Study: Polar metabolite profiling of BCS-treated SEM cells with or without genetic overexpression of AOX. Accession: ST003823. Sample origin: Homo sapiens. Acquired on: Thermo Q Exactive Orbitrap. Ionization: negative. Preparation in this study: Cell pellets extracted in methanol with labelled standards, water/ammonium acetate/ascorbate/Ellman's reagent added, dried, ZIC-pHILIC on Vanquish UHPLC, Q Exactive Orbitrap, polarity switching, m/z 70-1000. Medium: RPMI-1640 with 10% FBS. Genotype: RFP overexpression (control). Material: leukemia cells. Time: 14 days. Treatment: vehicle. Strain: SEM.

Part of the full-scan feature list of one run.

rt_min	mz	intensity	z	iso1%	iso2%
6.00	233.016	7.4e4	-	-	-
6.00	309.171	7.1e4	-	-	-
6.03	365.035	4.1e5	-	-	-
6.03	131.023	1.6e5	-	-	-
6.03	185.118	1.4e5	-	-	-
6.03	209.002	1.3e5	-	-	-
6.03	161.046	1.0e5	-	-	-
6.03	354.011	9.2e4	-	-	-
6.03	365.055	9.0e4	-	-	-
6.03	480.071	8.8e4	-	-	-
6.03	197.913	8.2e4	-	-	-
6.03	90.750	6.4e4	-	-	-
6.05	539.012	1.4e5	-	-	-
6.05	564.022	1.1e5	-	-	-
6.05	390.036	1.1e6	-	-	-
6.05	83.014	7.5e5	-	-	-
6.05	392.036	7.5e5	-	-	-
6.05	192.023	7.2e5	-	-	-
6.05	373.022	4.5e5	-	-	-
6.05	127.004	2.7e5	-	-	-
6.05	384.050	2.7e5	-	-	-
6.05	113.991	2.5e5	-	-	-
6.05	274.997	2.3e5	-	-	-
6.05	527.043	2.1e5	-	-	-
6.05	228.993	2.0e5	-	-	-
6.05	118.014	1.9e5	-	-	-
6.05	158.127	1.8e5	-	-	-
6.05	415.010	1.6e5	-	-	-
6.05	422.003	1.4e5	-	-	-
6.05	407.028	1.2e5	-	-	-
6.05	169.016	7.8e4	-	-	-
6.05	367.991	7.3e4	-	-	-
6.05	287.006	7.1e4	-	-	-
6.05	558.024	6.8e4	-	-	-
6.05	384.098	6.5e4	-	-	-
6.08	115.004	3.7e5	-	-	-
6.08	390.049	2.9e5	-	-	-
6.08	229.977	2.7e5	-	-	-
6.08	393.038	2.2e5	-	-	-
6.08	410.047	2.2e5	-	-	-
6.08	124.988	2.0e5	-	-	-
6.08	781.955	1.8e5	-	-	-
6.08	418.044	1.4e5	-	-	-
6.08	573.031	1.4e5	-	-	-
6.08	205.035	1.1e5	-	-	-
6.08	608.975	1.1e5	-	-	-
6.08	200.174	1.0e5	-	-	-
6.08	133.014	1.0e5	-	-	-
6.08	487.020	7.7e4	-	-	-
6.10	321.046	1.2e5	-	-	-
6.10	165.041	1.0e6	-	-	-
6.10	87.009	1.0e6	-	-	-
6.10	130.023	9.2e5	-	-	-
6.10	364.052	5.6e5	-	-	-
6.10	226.996	4.8e5	-	-	-
6.10	401.057	3.8e5	-	-	-
6.10	144.002	3.1e5	-	-	-
6.10	131.091	2.8e5	-	-	-
6.10	208.986	2.8e5	-	-	-
6.10	84.332	2.5e5	-	-	-
6.10	80.780	1.9e5	-	-	-
6.10	744.988	1.6e5	-	-	-
6.10	509.033	1.3e5	-	-	-
6.10	294.179	1.1e5	-	-	-
6.10	222.982	1.0e5	-	-	-
6.10	198.060	8.3e4	-	-	-
6.10	813.926	7.6e4	-	-	-
6.10	248.002	7.3e4	-	-	-
6.10	528.047	6.2e4	-	-	-
6.12	394.923	2.6e5	-	-	-
6.13	383.047	1.2e6	-	-	-
6.13	780.952	3.6e5	-	-	-
6.13	408.046	3.6e5	-	-	-
6.13	100.012	1.8e5	-	-	-
6.13	563.007	1.5e5	-	-	-
6.13	135.945	1.5e5	-	-	-
6.13	172.025	1.4e5	-	-	-
6.13	350.004	1.4e5	-	-	-
6.13	230.019	9.3e4	-	-	-
6.13	199.098	9.2e4	-	-	-
6.13	288.041	8.7e4	-	-	-
6.13	411.048	6.9e4	-	-	-
6.13	419.068	6.1e4	-	-	-
6.15	119.035	9.3e4	-	-	-
6.15	142.015	8.7e4	-	-	-
6.15	94.996	7.6e4	-	-	-
6.15	372.971	7.3e4	-	-	-
6.15	581.000	6.4e4	-	-	-
6.17	289.037	3.2e5	-	-	-
6.17	557.023	2.8e5	-	-	-
6.18	123.999	8.5e5	-	-	-
6.18	426.937	7.8e5	-	-	-
6.18	408.059	3.7e5	-	-	-
6.18	231.990	3.2e5	-	-	-
6.18	230.990	3.2e5	-	-	-
6.18	427.054	3.0e5	-	-	-
6.18	395.171	2.8e5	-	-	-
6.18	232.974	2.7e5	-	-	-
6.18	425.003	1.9e5	-	-	-
6.18	170.995	1.5e5	-	-	-
6.18	199.022	1.4e5	-	-	-
6.18	351.979	1.3e5	-	-	-
6.18	154.963	1.2e5	-	-	-
6.18	216.030	1.1e5	-	-	-
6.18	201.981	1.0e5	-	-	-
6.18	265.148	1.0e5	-	-	-
6.18	352.971	8.9e4	-	-	-
6.18	389.052	8.3e4	-	-	-
6.18	349.014	8.2e4	-	-	-
6.20	123.009	3.2e5	-	-	-
6.20	148.033	2.7e5	-	-	-
6.20	144.002	2.4e5	-	-	-
6.20	198.986	1.7e5	-	-	-
6.20	197.979	1.5e5	-	-	-
6.20	235.035	1.1e5	-	-	-
6.20	117.056	9.1e4	-	-	-
6.20	118.030	8.8e4	-	-	-
6.22	362.946	1.6e5	-	-	-
6.22	352.015	6.1e5	-	-	-
6.22	129.092	3.8e5	-	-	-
6.22	100.004	8.8e4	-	-	-
6.22	103.004	8.7e4	-	-	-
6.22	242.982	5.8e4	-	-	-
6.24	556.024	8.6e5	-	-	-
6.24	394.761	8.3e4	-	-	-
6.24	249.149	7.4e4	-	-	-
6.25	84.332	1.8e5	-	-	-
6.25	141.092	1.2e5	-	-	-
6.25	172.025	1.1e5	-	-	-
6.25	220.007	8.4e4	-	-	-
6.25	423.059	7.7e4	-	-	-
6.25	469.010	6.5e4	-	-	-
6.25	458.981	6.3e4	-	-	-
6.27	362.956	1.5e5	-	-	-
6.27	277.943	7.6e4	-	-	-
6.27	334.983	6.0e4	-	-	-
6.27	217.020	1.0e6	-	-	-
6.27	274.997	2.5e5	-	-	-
6.27	261.010	2.1e5	-	-	-
6.27	209.003	1.6e5	-	-	-
6.27	137.024	1.2e5	-	-	-
6.27	201.113	1.1e5	-	-	-
6.27	291.008	1.1e5	-	-	-
6.27	153.990	1.1e5	-	-	-
6.27	385.978	9.7e4	-	-	-
6.27	200.010	8.9e4	-	-	-
6.27	86.033	8.6e4	-	-	-
6.27	116.983	8.4e4	-	-	-
6.27	155.071	7.0e4	-	-	-
6.27	84.444	6.4e4	-	-	-
6.30	728.995	1.1e6	1	30	-
6.30	277.018	3.6e5	-	-	-
6.30	108.003	2.2e5	-	-	-
6.30	782.950	1.3e5	-	-	-
6.30	159.066	1.0e5	-	-	-
6.30	199.134	9.9e4	-	-	-
6.30	156.001	8.7e4	-	-	-
6.30	156.996	8.3e4	-	-	-
6.30	133.014	7.8e4	-	-	-
6.30	154.047	7.3e4	-	-	-
6.30	231.982	7.2e4	-	-	-
6.30	389.017	7.2e4	-	-	-
6.30	109.040	6.7e4	-	-	-
6.32	317.043	7.2e4	-	-	-
6.32	246.019	3.4e5	-	-	-
6.32	80.780	3.1e5	-	-	-
6.32	241.217	1.6e5	-	-	-
6.32	80.891	1.0e5	-	-	-
6.32	185.969	9.5e4	-	-	-
6.32	113.024	9.2e4	-	-	-
6.32	235.035	8.9e4	-	-	-
6.32	173.005	8.3e4	-	-	-
6.32	353.017	8.0e4	-	-	-
6.32	119.035	7.2e4	-	-	-
6.32	440.970	6.4e4	-	-	-
6.32	459.905	6.1e4	-	-	-
6.32	535.028	5.8e4	-	-	-
6.35	154.058	6.8e5	-	-	-
6.35	203.083	4.9e5	1	16	-
6.35	316.040	3.5e5	-	-	-
6.35	148.044	2.9e5	-	-	-
6.35	561.987	1.3e5	-	-	-
6.35	749.983	1.2e5	1	67	-
6.35	164.035	7.9e4	-	-	-
6.35	232.007	7.8e4	-	-	-
6.35	90.750	7.4e4	-	-	-
6.35	142.014	6.0e4	-	-	-
6.37	337.022	3.0e5	-	-	-
6.37	363.017	2.4e5	-	-	-
6.37	781.954	1.4e5	-	-	-
6.37	155.071	8.2e4	-	-	-
6.37	291.007	5.7e4	-	-	-
6.40	187.022	3.4e5	-	-	-
6.40	177.092	1.1e5	-	-	-
6.40	193.024	1.0e5	-	-	-
6.40	197.914	7.2e4	-	-	-
6.40	626.956	5.7e4	-	-	-
6.42	394.911	2.2e5	-	-	-
6.42	363.030	1.6e5	-	-	-
6.42	275.037	1.1e5	-	-	-
6.42	335.050	8.8e4	-	-	-
6.42	748.980	3.4e5	-	-	-
6.42	198.986	1.5e5	-	-	-
6.42	197.977	1.5e5	-	-	-
6.42	279.233	7.2e4	-	-	-
6.42	335.179	6.2e4	-	-	-
6.45	338.015	3.0e5	-	-	-
6.45	216.030	1.3e5	-	-	-
6.45	577.003	1.2e5	-	-	-
6.45	141.092	9.9e4	-	-	-
6.45	152.035	7.6e4	-	-	-
6.47	171.103	3.8e5	-	-	-
6.47	384.975	3.7e5	-	-	-
6.47	154.981	1.2e5	-	-	-
6.47	250.145	1.1e5	-	-	-
6.47	129.030	1.1e5	-	-	-
6.47	118.030	7.8e4	-	-	-
6.47	155.108	7.0e4	-	-	-
6.47	239.129	6.3e4	-	-	-
6.47	135.945	6.0e4	-	-	-
6.50	362.969	1.8e5	-	-	-
6.50	275.135	7.3e4	-	-	-
6.52	229.986	1.1e6	-	-	-
6.52	260.993	6.5e5	-	-	-
6.52	276.987	5.8e5	-	-	-
6.52	275.979	3.5e5	-	-	-
6.52	273.976	2.9e5	-	-	-
6.52	395.175	2.3e5	-	-	-
6.52	261.980	2.2e5	-	-	-
6.52	303.974	2.1e5	-	-	-
6.52	151.981	1.9e5	-	-	-
6.52	398.958	1.7e5	-	-	-
6.52	218.023	1.2e5	-	-	-
6.52	813.925	1.2e5	-	-	-
6.52	154.984	9.3e4	-	-	-
6.52	171.987	8.8e4	-	-	-
6.52	782.950	7.8e4	-	-	-
6.52	113.024	7.5e4	-	-	-
6.52	200.019	7.3e4	-	-	-
6.52	428.933	6.9e4	-	-	-
6.52	406.044	6.4e4	-	-	-
6.52	167.988	6.2e4	-	-	-
6.55	121.029	1.0e6	-	-	-
6.55	154.996	1.0e5	-	-	-
6.55	172.025	9.8e4	-	-	-
6.55	274.894	8.4e4	-	-	-
6.55	116.080	7.4e4	-	-	-
6.55	233.015	7.0e4	-	-	-
6.55	362.812	6.4e4	-	-	-
6.55	138.014	6.3e4	-	-	-
6.57	554.008	2.8e5	-	-	-
6.57	699.021	1.7e5	-	-	-
6.57	394.987	1.4e5	-	-	-
6.57	80.891	8.6e4	-	-	-
6.57	111.020	6.9e4	-	-	-
6.60	425.988	3.1e5	-	-	-
6.60	770.962	1.4e5	-	-	-
6.60	749.983	1.0e5	-	-	-
6.60	159.103	8.0e4	-	-	-
6.60	116.983	7.3e4	-	-	-
6.60	127.040	6.4e4	-	-	-
6.60	99.045	6.1e4	-	-	-
6.60	198.061	6.0e4	-	-	-
6.60	86.025	6.0e4	-	-	-
6.60	159.015	5.9e4	-	-	-
6.60	118.014	5.8e4	-	-	-
6.62	553.003	1.1e6	-	-	-
6.62	197.977	1.3e5	-	-	-
6.62	398.959	7.1e4	-	-	-
6.62	200.174	6.7e4	-	-	-
6.62	135.045	6.4e4	-	-	-
6.62	122.007	6.4e4	-	-	-
6.62	317.043	6.2e4	-	-	-
6.62	173.118	6.2e4	-	-	-
6.65	288.034	7.3e4	-	-	-
6.65	426.992	6.7e4	-	-	-
6.65	96.009	6.3e4	-	-	-
6.65	204.012	5.8e4	-	-	-
6.67	426.071	1.6e5	-	-	-
6.67	398.966	1.1e5	-	-	-
6.67	303.045	8.8e4	-	-	-
6.67	334.975	8.3e4	-	-	-
6.67	407.062	5.8e4	-	-	-
6.67	169.087	1.6e5	-	-	-
6.67	715.015	1.3e5	-	-	-
6.67	750.980	9.5e4	-	-	-
6.67	802.933	9.2e4	-	-	-
6.67	159.066	9.0e4	-	-	-
6.67	229.959	8.3e4	-	-	-
6.67	354.011	7.0e4	-	-	-
6.67	117.056	6.9e4	-	-	-
6.67	730.997	6.3e4	-	-	-
6.67	386.973	6.2e4	-	-	-
6.67	440.970	6.1e4	-	-	-
6.67	154.087	5.7e4	-	-	-
6.70	100.012	6.9e4	-	-	-
6.72	121.029	1.0e6	-	-	-
6.72	112.988	6.0e5	-	-	-
6.72	118.030	8.3e4	-	-	-
6.72	255.019	7.8e4	-	-	-
6.72	211.134	6.6e4	-	-	-
6.72	185.987	5.9e4	-	-	-
6.75	172.958	1.2e5	-	-	-
6.75	200.986	7.7e4	-	-	-
6.77	154.003	6.4e4	-	-	-
6.80	721.002	1.5e5	-	-	-
6.82	334.984	5.9e4	-	-	-
6.82	127.040	6.2e4	-	-	-
6.85	812.923	1.8e5	-	-	-
6.85	118.041	1.1e5	-	-	-
6.85	153.992	9.2e4	-	-	-
6.85	159.015	7.2e4	-	-	-
6.85	535.029	7.0e4	-	-	-
6.88	172.025	7.8e4	-	-	-
6.88	235.034	6.4e4	-	-	-
6.90	122.025	2.2e5	-	-	-
6.90	208.986	8.8e4	-	-	-
6.90	111.020	7.5e4	-	-	-
6.90	199.098	7.0e4	-	-	-
6.90	132.982	6.6e4	-	-	-
6.93	254.015	9.0e5	-	-	-
6.93	236.005	2.2e5	-	-	-
6.93	134.025	6.9e4	-	-	-
6.93	205.035	5.8e4	-	-	-
6.93	239.140	5.7e4	-	-	-
6.95	121.029	1.0e6	-	-	-
6.95	138.986	7.4e5	-	-	-
6.95	260.992	4.5e5	-	-	-
6.95	229.986	4.4e5	-	-	-
6.95	276.987	3.2e5	-	-	-
6.95	812.922	2.5e5	-	-	-
6.95	350.975	2.4e5	-	-	-
6.95	398.957	1.5e5	-	-	-
6.95	98.743	1.4e5	-	-	-
6.95	332.062	1.4e5	-	-	-
6.95	395.172	1.4e5	-	-	-
6.95	275.979	1.3e5	-	-	-
6.95	273.976	1.2e5	-	-	-
6.95	330.047	1.1e5	-	-	-
6.95	261.980	8.4e4	-	-	-
6.95	185.969	6.1e4	-	-	-
6.95	143.035	5.8e4	-	-	-
6.98	172.142	7.3e4	-	-	-
6.98	181.012	5.9e4	-	-	-
7.00	365.036	1.0e6	1	17	-
7.00	144.002	1.3e5	-	-	-
7.00	228.993	1.2e5	-	-	-
7.00	124.988	9.3e4	-	-	-
7.00	390.981	6.2e4	-	-	-
7.03	347.026	6.5e5	1	14	-
7.03	356.999	2.7e5	-	-	-
7.03	364.052	1.5e5	-	-	-
7.03	141.017	1.2e5	-	-	-
7.05	138.986	7.3e5	-	-	-
7.05	260.992	4.9e5	1	15	-
7.05	115.040	4.0e5	-	-	-
7.05	276.987	3.7e5	-	-	-
7.05	229.986	3.4e5	-	-	-
7.05	350.976	2.4e5	-	-	-
7.05	122.025	2.3e5	-	-	-
7.05	584.976	2.1e5	-	-	-
7.05	395.173	1.6e5	-	-	-
7.05	98.743	1.5e5	-	-	-
7.05	275.979	1.0e5	-	-	-
7.05	175.013	1.0e5	-	-	-
7.05	463.012	7.7e4	-	-	-
7.05	131.071	7.3e4	-	-	-
7.05	261.980	6.8e4	-	-	-
7.05	159.103	6.4e4	-	-	-
7.05	429.051	5.8e4	-	-	-
7.08	320.062	7.5e5	1	9	-
7.08	174.012	5.8e5	-	-	-
7.08	201.025	5.4e5	-	-	-
7.08	355.052	5.0e5	1	11	-
7.08	302.052	4.8e5	1	15	-
7.08	163.025	4.4e5	-	-	-
7.08	337.041	1.9e5	-	-	-
7.08	100.004	8.9e4	-	-	-
7.08	203.023	7.2e4	-	-	-
7.08	217.083	6.9e4	-	-	-
7.10	189.004	5.0e5	-	-	-
7.10	323.062	4.6e5	-	-	-
7.10	782.950	3.3e5	-	-	-
7.10	555.003	2.2e5	-	-	-
7.10	276.987	1.8e5	-	-	-
7.10	760.968	1.8e5	-	-	-
7.10	338.073	1.0e5	-	-	-
7.10	342.984	9.5e4	-	-	-
7.10	161.046	7.2e4	-	-	-
7.10	349.053	6.8e4	-	-	-
7.10	394.757	6.2e4	-	-	-
7.10	172.958	6.1e4	-	-	-
7.10	351.960	6.1e4	-	-	-
7.12	365.029	4.1e5	-	-	-
7.12	368.984	1.8e5	-	-	-
7.12	365.169	1.6e5	-	-	-
7.12	639.073	8.0e4	-	-	-
7.12	576.079	6.1e4	-	-	-
7.13	730.992	1.0e6	-	-	-
7.13	120.999	9.4e5	-	-	-
